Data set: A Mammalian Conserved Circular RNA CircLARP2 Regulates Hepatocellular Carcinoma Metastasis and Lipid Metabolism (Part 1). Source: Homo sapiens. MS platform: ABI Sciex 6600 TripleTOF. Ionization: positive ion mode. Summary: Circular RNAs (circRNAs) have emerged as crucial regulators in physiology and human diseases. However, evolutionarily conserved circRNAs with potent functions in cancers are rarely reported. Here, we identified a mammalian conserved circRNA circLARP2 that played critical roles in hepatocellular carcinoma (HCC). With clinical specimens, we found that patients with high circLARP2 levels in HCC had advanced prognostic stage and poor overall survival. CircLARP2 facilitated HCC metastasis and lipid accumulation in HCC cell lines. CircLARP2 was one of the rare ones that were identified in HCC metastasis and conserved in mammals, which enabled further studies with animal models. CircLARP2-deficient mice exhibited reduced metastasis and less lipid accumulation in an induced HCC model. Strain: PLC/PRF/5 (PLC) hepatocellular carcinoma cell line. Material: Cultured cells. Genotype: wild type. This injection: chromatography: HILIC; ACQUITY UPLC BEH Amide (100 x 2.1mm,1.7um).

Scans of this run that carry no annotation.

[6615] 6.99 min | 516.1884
(334.1591, 7)
(396.1231, 7)
(396.1511, 15)
(397.1362, 15)
(415.1176, 7)
(415.1405, 15)
(415.1663, 15)
(454.1714, 7)
(454.1953, 7)
(516.1935, 100)

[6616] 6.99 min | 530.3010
(200.0316, 8)
(282.0241, 8)
(282.1540, 8)
(398.2319, 8)
(409.2378, 8)
(513.2637, 16)
(516.1680, 8)
(530.3044, 100)

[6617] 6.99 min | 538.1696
(282.0548, 33)
(419.1528, 33)
(419.1729, 33)
(465.1648, 33)
(494.1275, 100)
(494.1587, 100)
(494.1712, 33)
(530.2947, 33)

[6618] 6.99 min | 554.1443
(390.0773, 100)
(510.1136, 100)
(510.1485, 100)

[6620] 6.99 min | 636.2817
(70.0657, 40)
(136.0591, 20)
(377.0603, 20)
(531.2465, 20)
(568.1612, 60)
(568.1913, 100)
(608.3277, 20)

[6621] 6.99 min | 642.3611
(258.1351, 50)
(537.2553, 50)
(537.2977, 100)
(537.8157, 100)
(594.2828, 50)
(636.2432, 50)

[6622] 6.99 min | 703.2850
(703.0554, 20)
(703.1820, 20)
(703.2491, 60)
(703.2938, 100)
(703.3460, 80)
(703.3609, 60)
(703.3795, 40)
(703.4094, 61)

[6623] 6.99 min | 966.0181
(965.4635, 13)
(965.9570, 26)
(966.0312, 100)
(966.1011, 26)
(966.2802, 13)
(966.3500, 13)
(966.4462, 39)
(966.5029, 26)

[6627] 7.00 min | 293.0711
(74.0639, 40)
(84.0456, 100)
(110.0715, 20)
(119.9969, 40)
(120.0569, 20)
(120.0693, 20)
(140.0630, 20)
(164.0253, 40)
(164.0397, 20)
(204.0343, 40)

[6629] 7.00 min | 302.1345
(70.0598, 100)
(86.0555, 100)
(132.0649, 100)
(143.0742, 100)

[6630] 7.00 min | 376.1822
(60.0535, 50)
(70.0622, 100)
(90.0520, 50)
(112.0887, 50)
(115.0930, 50)
(116.0719, 50)
(130.0989, 50)
(158.0906, 100)
(164.0973, 50)
(175.1221, 100)

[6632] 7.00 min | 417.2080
(86.0986, 40)
(102.0569, 40)
(130.0828, 40)
(153.1056, 54)
(175.1202, 67)
(189.1630, 100)
(269.1227, 54)
(288.2051, 40)
(304.1602, 40)
(417.2045, 78)
